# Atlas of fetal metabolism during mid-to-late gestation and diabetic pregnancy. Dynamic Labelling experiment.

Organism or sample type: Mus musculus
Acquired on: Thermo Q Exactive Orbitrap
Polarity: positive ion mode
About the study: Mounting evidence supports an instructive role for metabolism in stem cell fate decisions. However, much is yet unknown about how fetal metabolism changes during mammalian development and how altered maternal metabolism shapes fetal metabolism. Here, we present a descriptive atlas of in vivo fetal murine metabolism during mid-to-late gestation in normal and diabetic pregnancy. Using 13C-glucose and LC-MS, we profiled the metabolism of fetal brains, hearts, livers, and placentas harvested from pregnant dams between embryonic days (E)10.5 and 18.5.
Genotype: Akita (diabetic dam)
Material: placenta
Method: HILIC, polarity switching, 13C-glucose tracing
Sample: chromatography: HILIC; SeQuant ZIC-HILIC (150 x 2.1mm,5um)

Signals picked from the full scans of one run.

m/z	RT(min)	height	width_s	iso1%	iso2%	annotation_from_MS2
118.0861	0.70	1.5e5	21	-	-
171.1123	0.76	2.5e5	58	-	-	C8H15N2O2+
95.0858	0.76	9.9e4	17	-	-	C7H11+
118.0861	0.98	1.4e5	17	-	-
95.0858	1.21	1.0e5	24	-	-	C7H11+
104.0708	1.55	1.0e5	64	-	-
299.2573	1.60	9.2e4	25	-	-
663.4516	1.71	4.2e5	15	-	-
95.0855	1.71	2.9e5	18	-	-
485.2880	1.71	2.8e5	10	-	-
419.3141	1.71	1.8e5	10	-	-
282.2781	1.76	8.8e8	15	20	2
563.5491	1.76	1.5e8	12	41	8
280.2629	1.76	1.5e8	15	19	3
284.2936	1.76	3.4e7	15	20	2
561.5336	1.76	3.3e7	12	38	-
263.2363	1.76	2.5e7	15	17	-	C18H31O+
265.2519	1.76	2.4e7	15	20	1	C18H33O+
247.2414	1.76	8.1e6	15	17	-	C18H31+
245.2257	1.76	6.1e6	15	19	-
298.2730	1.76	5.5e6	15	16	-
296.2572	1.76	4.9e6	15	19	-
172.1327	1.76	4.7e6	12	9	-
310.3092	1.76	4.5e6	12	21	-
109.1012	1.76	4.2e6	12	4	-
198.1848	1.76	3.0e6	15	11	-
170.1171	1.76	2.9e6	12	-	-
155.1062	1.76	2.7e6	12	11	-
782.5668	1.76	2.5e6	15	55	-
184.1691	1.76	2.3e6	15	10	-
118.0650	1.76	2.3e6	12	-	-
212.2003	1.76	2.3e6	15	15	-
559.5182	1.76	2.2e6	15	49	-
142.1223	1.76	2.2e6	12	7	-
153.0906	1.76	2.2e6	12	-	-
226.2159	1.76	2.0e6	15	11	-
135.0801	1.76	2.0e6	12	-	-
170.1535	1.76	1.8e6	15	11	-
156.1379	1.76	1.8e6	15	-	-
591.5806	1.76	1.7e6	12	43	-
70.5689	1.76	1.7e6	15	-	-
107.0856	1.76	1.6e6	12	-	-
125.0959	1.76	1.6e6	12	-	-
188.1276	1.76	1.4e6	12	-	-
135.1165	1.76	1.4e6	12	-	-
810.5973	1.76	1.3e6	18	48	14	PC 38:4, C46H84NO8P [M+H]+
163.1477	1.76	1.3e6	12	-	-
611.5331	1.76	1.2e6	12	-	-
149.1321	1.76	1.2e6	12	-	-
240.2316	1.76	1.2e6	12	21	-
352.2447	1.76	1.2e6	12	-	-
114.0913	1.76	1.2e6	15	6	-
312.3244	1.76	1.2e6	12	-	-
128.1068	1.76	1.1e6	12	-	-
194.1147	1.76	9.6e5	12	-	-
806.5664	1.76	9.3e5	15	55	-
182.1535	1.76	9.2e5	15	-	-
111.0805	1.76	9.1e5	12	-	-
105.0700	1.76	7.6e5	15	-	-
83.0849	1.76	7.5e5	12	-	-
179.1790	1.76	7.4e5	15	-	-
808.5819	1.76	7.4e5	15	40	-
121.1011	1.76	7.3e5	15	-	-
165.1634	1.76	7.2e5	15	-	-
177.1633	1.76	7.2e5	12	-	-
302.2436	1.76	6.9e5	15	-	-
210.1848	1.76	6.9e5	15	-	-
224.2003	1.76	6.8e5	15	-	-
593.5968	1.76	6.7e5	12	-	-
304.2600	1.76	6.7e5	15	-	-
123.1167	1.76	6.1e5	15	-	-
147.1164	1.76	6.0e5	15	-	-
196.1690	1.76	6.0e5	12	-	-
181.1581	1.76	5.9e5	12	-	-
167.1427	1.76	5.5e5	15	-	-
338.3403	1.76	5.4e5	15	-	-
732.5507	1.76	5.3e5	18	-	-
175.1477	1.76	5.3e5	12	-	-
279.2308	1.76	5.3e5	12	-	-
151.1478	1.76	5.3e5	12	-	-
152.1065	1.76	5.2e5	12	-	-
165.1269	1.76	5.1e5	12	-	-
133.1009	1.76	5.0e5	15	-	-
210.1484	1.76	4.8e5	12	-	-
139.1113	1.76	4.8e5	15	-	-
312.2521	1.76	4.7e5	15	-	-
81.0702	1.76	4.7e5	12	-	-
119.0854	1.76	4.6e5	15	-	-
153.1270	1.76	4.5e5	12	-	-
137.0958	1.76	4.5e5	12	-	-
161.1320	1.76	4.3e5	15	-	-
191.1790	1.76	4.2e5	12	-	-
171.1011	1.76	4.1e5	12	-	-
70.8197	1.76	4.1e5	12	-	-
100.0758	1.76	3.6e5	15	-	-
193.1220	1.76	3.5e5	15	-	-
195.1739	1.76	3.5e5	12	-	-
117.0698	1.76	3.2e5	15	-	-
93.0701	1.76	3.1e5	12	-	-
140.8854	1.76	3.1e5	9	-	-
209.1894	1.76	3.1e5	12	-	-
97.1001	1.76	3.1e5	15	-	-
168.1379	1.76	3.0e5	15	-	-
834.5975	1.76	3.0e5	15	72	-
70.0651	1.76	2.8e5	15	-	-
189.1632	1.76	2.8e5	12	-	-
226.1794	1.76	2.7e5	15	-	-
205.1946	1.76	2.6e5	12	-	-
240.2676	1.76	2.2e5	9	-	-
780.5499	1.76	2.2e5	21	-	-
97.0650	1.76	2.1e5	15	-	-
111.1169	1.76	2.0e5	15	-	-
72.0434	1.76	2.0e5	9	-	-
192.1379	1.76	2.0e5	12	-	-
179.1426	1.76	1.9e5	15	-	-
340.3563	1.76	1.8e5	18	-	-
72.0423	1.76	1.7e5	15	-	-
81.0690	1.76	1.5e5	15	-	-
256.2628	1.81	4.9e7	11	17	1
537.5336	1.81	1.6e7	11	36	6	C34H69N2O2+
278.2473	1.81	6.1e6	11	21	15
228.2316	1.81	3.9e6	15	18	-	C14H29NO [M+H]+
320.2547	1.81	2.8e6	11	18	-
758.5668	1.81	1.9e6	15	52	-	PC 34:2, C42H80NO8P [M+H]+
703.5725	1.81	1.8e6	15	46	-
535.5182	1.81	1.7e6	11	41	-
294.2414	1.81	1.6e6	11	-	-
318.2394	1.81	1.5e6	11	24	-
387.1790	1.81	1.5e6	11	18	-
509.5025	1.81	1.1e6	8	-	-
760.5812	1.81	8.6e5	18	49	-
261.2209	1.81	8.4e5	11	-	-
786.5978	1.81	8.2e5	21	59	14
297.2893	1.81	7.1e5	15	-	-
83.0853	1.81	7.0e5	11	-	-
482.3221	1.81	5.7e5	18	-	-
701.5572	1.81	5.6e5	12	60	-
283.1168	1.81	5.2e5	12	-	-
137.1321	1.81	4.8e5	15	-	-
292.2258	1.81	4.1e5	15	-	-
254.2473	1.81	4.0e5	15	-	-
734.5659	1.81	3.6e5	18	-	-
404.2056	1.81	3.3e5	11	-	-
282.2236	1.81	3.1e5	11	-	-
310.2363	1.81	2.8e5	11	-	-
238.2161	1.81	2.7e5	11	-	-
193.1582	1.81	2.3e5	15	-	-
85.1005	1.81	2.2e5	11	-	-
243.1825	1.81	2.1e5	12	-	-
756.5506	1.81	2.1e5	15	61	-
91.0544	1.81	2.1e5	15	-	-
151.1113	1.81	1.9e5	18	-	-
154.1223	1.81	1.8e5	11	-	-
112.1092	1.81	1.6e5	24	-	-
832.5802	1.81	1.5e5	21	-	-
277.2166	1.81	1.4e5	15	-	-
83.0607	1.81	1.3e5	24	-	-
71.0833	1.81	1.2e5	18	-	-
112.0887	1.81	9.9e4	27	-	-
200.2004	1.85	2.5e6	9	-	-
212.1640	1.85	4.5e5	18	-	-
288.2886	1.85	4.4e5	12	-	-
276.2313	1.85	3.8e5	15	-	-
228.1953	1.85	3.3e5	18	-	-
158.1536	1.85	2.3e5	18	-	-
195.1375	1.85	1.6e5	21	-	-
804.5488	1.85	9.2e4	24	-	-
524.3695	1.90	1.0e7	12	28	5	LPC 18:0, C26H54NO7P [M+H]+
522.3541	1.90	2.1e6	9	27	-
544.3379	1.90	2.1e6	9	31	-
400.3408	1.90	2.0e6	9	25	-
426.3563	1.90	1.1e6	9	-	-
546.3516	1.90	1.0e6	9	-	-
568.3380	1.90	5.5e5	9	-	-
198.1483	1.90	3.1e5	18	-	-
123.0803	1.90	1.7e5	24	-	-
566.3198	1.90	1.4e5	9	-	-
181.1219	1.90	1.1e5	9	-	-
496.3381	1.95	2.0e7	12	27	-	LPC 16:0, C24H50NO7P [M+H]+
520.3383	1.95	2.6e6	12	28	-	LPC 18:2, C26H50NO7P [M+H]+
518.3201	1.95	2.1e6	12	-	-
372.3095	1.95	1.9e6	9	-	-
109.1012	1.95	1.6e6	9	-	-
370.2938	1.95	9.6e5	9	-	-
249.1260	1.95	7.8e5	9	-	-
173.1168	1.95	6.0e5	12	-	-
444.3670	1.95	5.0e5	9	-	-
217.1540	1.95	4.7e5	9	-	-
398.3251	1.95	4.6e5	12	-	-
442.3511	1.95	3.8e5	9	-	-
186.1483	1.95	2.7e5	12	-	-
647.4562	1.95	9.7e4	13	-	-
217.1064	1.95	9.2e4	176	-	-
344.2783	2.00	6.3e5	10	-	-
158.1172	2.00	3.6e5	10	-	-
347.2204	2.00	3.2e5	9	-	-
120.0807	2.00	2.6e5	13	-	-
237.1226	2.00	2.1e5	10	-	-
166.0858	2.00	1.9e5	13	-	-	C9H12NO2+
345.2046	2.00	1.4e5	9	-	-
